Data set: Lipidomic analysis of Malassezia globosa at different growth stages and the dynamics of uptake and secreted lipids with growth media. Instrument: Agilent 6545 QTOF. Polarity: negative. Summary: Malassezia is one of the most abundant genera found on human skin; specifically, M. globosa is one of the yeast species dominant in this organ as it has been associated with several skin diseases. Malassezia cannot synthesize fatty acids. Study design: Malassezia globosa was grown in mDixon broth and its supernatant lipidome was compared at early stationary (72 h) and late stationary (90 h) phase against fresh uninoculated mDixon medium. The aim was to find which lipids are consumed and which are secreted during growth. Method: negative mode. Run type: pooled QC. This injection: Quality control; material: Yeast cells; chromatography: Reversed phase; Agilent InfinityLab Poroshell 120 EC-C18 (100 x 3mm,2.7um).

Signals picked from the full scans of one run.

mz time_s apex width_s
909.514 93 2.0e3 3
437.322 93 1.5e3 4
507.278 93 1.5e3 3
233.155 93 1.3e3 3
515.260 93 1.3e3 3
542.280 93 1.2e3 4
915.563 93 1.2e3 2
804.510 93 1.1e3 2
818.526 93 1.1e3 2
551.304 93 1.1e3 4
134.037 93 3.0e3 3
478.288 93 2.8e3 4
775.485 93 2.6e3 3
552.286 93 1.2e3 2
353.202 93 1.2e3 3
147.009 93 1.1e3 2
711.454 93 1.0e3 2
139.007 93 2.8e3 3
293.179 93 2.5e3 4
421.229 93 1.9e3 4
309.175 93 1.3e3 5
535.172 93 1.1e3 4
311.224 94 2.2e3 6
326.188 94 1.7e3 4
521.295 94 1.7e3 4
522.295 94 1.6e3 4
575.291 94 1.2e3 4
548.291 94 1.1e3 4
542.277 94 1.1e3 4
375.043 94 1.2e3 3
422.231 94 1.1e3 4
596.118 94 1.8e3 6
598.115 95 1.9e3 3
377.271 95 1.5e3 3
255.234 95 1.0e3 5
449.292 97 2.8e3 3
168.836 97 2.0e3 17
167.837 98 1.6e3 13
170.833 98 2.4e3 16
133.009 99 2.0e3 5
169.834 99 1.9e3 8
175.022 100 1.1e3 5
127.896 100 1.1e3 2
114.936 101 1.3e3 2
179.014 101 1.1e3 7
202.020 101 1.3e3 10
180.923 101 1.0e3 9
182.988 101 1.0e3 4
176.020 102 1.1e3 4
157.872 103 1.0e3 5
223.798 103 1.8e3 18
419.282 104 1.1e3 3
356.281 104 1.3e3 3
504.371 104 1.2e3 4
465.286 104 1.7e3 3
125.900 106 2.7e3 36
221.800 106 1.2e3 11
105.017 106 1.1e3 5
983.993 106 1.0e3 5
285.209 107 1.2e3 4
220.027 107 1.1e3 11
497.313 107 1.9e3 3
225.795 107 1.0e3 6
131.014 108 2.6e3 6
607.350 108 1.2e3 3
203.017 108 1.7e3 3
284.269 108 1.6e3 4
171.831 108 1.2e3 4
166.908 108 1.2e3 3
982.990 109 3.0e3 15
458.292 110 1.0e3 4
480.303 111 1.3e3 3
427.263 112 2.7e3 2
805.560 112 2.5e3 3
481.299 112 2.2e3 3
339.201 112 2.9e3 3
479.302 112 2.2e3 4
139.007 112 2.0e3 2
229.182 112 1.8e3 2
293.180 112 1.8e3 2
827.588 112 1.6e3 2
421.228 112 1.2e3 4
265.148 112 2.4e3 2
305.105 112 1.8e3 3
434.297 112 1.2e3 3
315.255 113 1.8e3 6
309.174 113 1.2e3 3
811.576 113 1.2e3 4
403.308 113 1.0e3 2
449.329 113 1.9e3 8
172.830 114 2.3e3 19
509.293 114 1.0e3 3
447.313 115 2.8e3 5
121.041 116 1.0e3 8
119.025 117 1.2e3 3
202.019 118 1.6e3 1
221.800 118 1.5e3 3
107.025 119 2.0e3 1
174.828 119 1.1e3 3
449.245 120 1.8e3 4
542.298 120 1.5e3 7
339.236 120 1.2e3 5
266.151 120 1.3e3 5
849.570 120 1.1e3 5
476.302 121 2.7e3 5
852.569 121 2.7e3 4
480.303 121 2.6e3 6
498.289 121 2.6e3 6
327.182 121 2.5e3 4
713.519 121 2.4e3 2
851.569 121 1.9e3 4
132.013 121 1.7e3 6
532.297 121 1.6e3 4
448.308 121 1.5e3 5
122.036 121 1.4e3 2
705.533 121 1.4e3 3
393.331 121 3.0e3 4
555.298 121 2.4e3 3
353.202 121 2.4e3 5
381.233 121 2.3e3 4
533.293 121 2.2e3 4
553.298 121 2.1e3 4
511.292 121 1.8e3 3
321.212 121 1.6e3 5
840.599 121 1.4e3 3
341.199 121 1.3e3 5
526.302 121 1.3e3 6
548.309 121 1.2e3 5
799.574 121 1.1e3 4
472.273 121 1.1e3 6
353.216 121 1.0e3 2
504.300 121 2.2e3 4
826.590 121 2.2e3 4
478.304 121 2.2e3 6
489.305 121 2.2e3 4
462.292 121 2.0e3 4
509.291 121 1.9e3 4
577.304 121 1.8e3 4
1219.834 121 1.7e3 4
473.268 121 1.5e3 4
841.619 121 1.5e3 2
388.459 121 1.4e3 3
835.574 121 1.4e3 4
879.582 121 1.3e3 4
850.571 121 1.3e3 4
667.464 121 1.2e3 4
207.012 121 1.1e3 4
527.150 121 1.1e3 6
791.565 122 3.1e3 4
489.185 122 2.7e3 3
732.497 122 2.5e3 4
477.306 122 2.1e3 3
1214.823 122 2.0e3 4
477.287 122 1.9e3 3
397.228 122 1.7e3 6
368.245 122 1.4e3 4
388.385 122 1.4e3 4
298.158 122 1.3e3 4
1252.866 122 1.3e3 4
480.219 122 1.3e3 4
1312.288 122 1.2e3 4
878.581 122 1.0e3 5
471.271 122 3.0e3 5
549.288 122 1.8e3 6
525.289 122 1.8e3 3
508.294 122 1.7e3 4
549.301 122 1.6e3 5
491.211 122 1.5e3 4
461.290 122 1.3e3 3
123.012 122 1.3e3 5
405.277 122 1.2e3 4
777.555 122 1.2e3 2
1628.093 122 1.2e3 4
845.501 122 1.1e3 4
506.296 122 2.8e3 5
831.559 122 1.8e3 3
511.297 122 1.8e3 2
554.301 122 1.3e3 4
1209.856 122 1.2e3 4
425.259 122 1.2e3 4
514.329 122 1.1e3 5
529.304 122 1.1e3 5
1213.820 123 2.5e3 4
1253.864 123 2.2e3 4
303.201 123 1.8e3 5
497.292 123 1.2e3 6
323.170 123 1.1e3 3
395.265 123 1.1e3 5
313.168 123 2.1e3 5
689.448 123 1.7e3 4
527.300 123 1.7e3 5
115.920 123 1.4e3 4
441.254 123 1.3e3 3
337.206 123 2.9e3 5
719.484 123 1.7e3 4
705.468 123 1.7e3 5
593.296 123 1.0e3 7
369.266 124 1.8e3 3
476.264 124 1.4e3 3
130.996 124 1.1e3 7
335.224 124 1.0e3 3
772.485 124 1.3e3 2
182.988 125 1.0e3 6
496.285 125 1.6e3 3
255.233 125 1.0e3 2
523.304 125 2.2e3 3
343.287 125 1.8e3 3
574.301 125 1.3e3 3
119.025 126 1.1e3 5
109.041 127 2.4e3 4
116.025 127 1.4e3 2
316.258 128 1.8e3 4
180.923 129 1.1e3 3
389.271 129 1.0e3 6
447.312 130 2.2e3 3
249.022 133 1.1e3 4
165.906 133 1.0e3 2
177.016 134 1.3e3 4
125.900 135 2.6e3 13
449.329 135 2.0e3 4
197.808 135 1.1e3 3
161.005 136 1.2e3 2
353.202 137 1.1e3 3
243.197 137 1.2e3 3
339.328 137 1.1e3 12
225.796 138 1.2e3 8
233.155 138 1.3e3 5
107.026 139 1.5e3 2
983.994 139 1.2e3 1
157.872 141 1.1e3 3
1053.869 141 1.1e3 7
171.831 142 1.6e3 13
138.860 142 1.1e3 7
119.025 142 1.3e3 2
146.965 143 1.2e3 22
271.229 145 2.3e3 4
243.197 146 2.0e3 3
419.281 146 1.5e3 3
119.025 147 1.0e3 3
155.874 147 1.5e3 7
326.189 147 1.5e3 2
417.265 148 1.5e3 5
221.025 149 1.2e3 6
167.836 149 1.9e3 6
1055.867 150 1.1e3 21
293.180 152 2.9e3 4
220.027 152 1.0e3 8
295.229 152 1.3e3 4
463.345 153 1.0e3 3
299.223 153 1.1e3 3
838.584 154 1.4e3 4
419.282 154 1.9e3 3
895.605 155 1.3e3 3
105.017 155 1.2e3 14
132.013 156 2.2e3 3
133.010 156 2.1e3 7
174.007 158 1.3e3 2
119.025 158 1.1e3 2
955.971 158 1.9e3 29
169.834 159 2.5e3 13
243.197 160 1.8e3 4
182.989 161 1.1e3 7
174.956 161 1.1e3 2
251.203 162 2.7e3 4
223.798 162 1.8e3 31
252.207 162 1.2e3 2
360.256 162 1.4e3 4
246.026 162 1.1e3 8
298.240 163 1.6e3 4
176.020 163 1.3e3 4
293.214 163 1.1e3 9
134.037 165 1.1e3 2
179.014 168 1.1e3 4
255.234 169 1.1e3 7
360.256 169 1.2e3 4
447.277 170 1.1e3 4
507.296 172 1.8e3 4
109.041 172 1.8e3 3
861.551 172 1.1e3 3
463.288 172 3.1e3 4
533.276 172 1.9e3 4
116.026 172 1.7e3 9
421.230 172 1.3e3 2
533.291 172 1.3e3 3
582.120 172 1.8e3 3
293.179 172 1.3e3 4
534.290 172 1.2e3 3
482.276 172 1.1e3 2
311.170 173 2.8e3 3
384.256 173 2.6e3 3
265.149 173 1.2e3 3
462.291 173 1.1e3 4
535.290 173 1.0e3 4
339.201 173 2.4e3 4
362.238 173 1.2e3 4
130.997 173 1.1e3 7
580.123 173 1.9e3 4
297.245 173 1.6e3 4
146.965 173 1.2e3 9
487.270 173 1.2e3 4
160.009 175 1.0e3 2
248.024 176 1.2e3 3
155.874 177 1.3e3 4
255.233 177 1.4e3 2
116.025 178 1.3e3 2
178.018 178 1.0e3 2
1055.867 179 1.2e3 6
797.558 179 1.5e3 3
247.023 179 1.1e3 2
246.026 180 1.1e3 4
499.095 181 1.0e3 3
380.263 182 1.1e3 3
421.234 182 1.1e3 4
399.251 182 1.1e3 2
369.277 182 1.9e3 4
221.800 183 1.1e3 4
249.020 184 1.1e3 3
855.582 184 1.5e3 4
854.580 185 1.7e3 4
171.831 185 1.5e3 5
157.872 185 1.2e3 8
342.266 186 1.8e3 4
130.041 187 1.0e3 3
1053.869 187 1.0e3 10
221.023 187 1.3e3 2
225.795 190 1.1e3 4
250.146 190 2.1e3 4
339.201 190 2.3e3 9
257.213 190 2.0e3 5
201.022 191 1.1e3 9
297.245 197 2.8e3 4
269.212 197 1.2e3 3
387.275 198 1.1e3 3
220.028 198 1.1e3 8
112.007 198 1.1e3 2
203.016 199 2.0e3 17
119.025 199 1.2e3 2
174.023 199 1.1e3 3
337.207 201 1.3e3 3
295.229 202 2.0e3 5
836.570 202 1.2e3 7
248.024 203 1.1e3 3
176.020 204 1.4e3 3
157.015 204 1.7e3 2
146.965 204 1.0e3 4
421.298 205 2.6e3 4
375.291 205 1.5e3 3
219.029 206 1.0e3 3
130.996 207 1.5e3 2
175.022 208 1.1e3 5
295.229 209 1.8e3 5
383.293 209 1.0e3 2
297.245 210 1.1e3 5
246.027 210 1.1e3 12
395.293 210 1.5e3 4
312.255 213 1.2e3 3
368.282 213 1.5e3 5
129.021 215 1.3e3 2
435.313 215 2.5e3 4
132.013 215 1.6e3 8
350.271 216 1.3e3 4
203.016 218 3.1e3 10
362.271 219 2.5e3 4
130.000 219 1.1e3 9
174.828 220 1.4e3 4
202.019 220 2.6e3 3
218.031 221 1.5e3 2
177.016 221 1.3e3 5
107.025 222 1.4e3 9
426.267 224 1.9e3 4
182.988 224 1.1e3 3
313.292 224 1.0e3 4
356.263 224 2.9e3 4
475.094 224 2.0e3 4
268.266 224 1.3e3 4
399.275 224 1.3e3 5
426.249 224 2.0e3 4
647.501 224 1.8e3 4
116.026 224 1.5e3 2
348.233 225 2.7e3 3
397.233 225 2.2e3 4
399.272 225 1.7e3 4
293.179 225 1.2e3 3
337.254 225 1.2e3 4
473.097 225 2.2e3 4
139.007 225 1.7e3 4
380.243 225 1.6e3 5
425.270 225 1.5e3 4
565.302 225 1.0e3 4
311.170 225 2.1e3 6
469.278 225 1.1e3 2
451.308 226 2.8e3 4
255.233 226 1.3e3 1
155.874 228 1.6e3 3
247.024 230 1.1e3 2
249.021 230 1.3e3 4
174.007 232 1.1e3 7
295.229 232 1.7e3 4
174.025 233 1.2e3 5
171.831 238 1.9e3 5
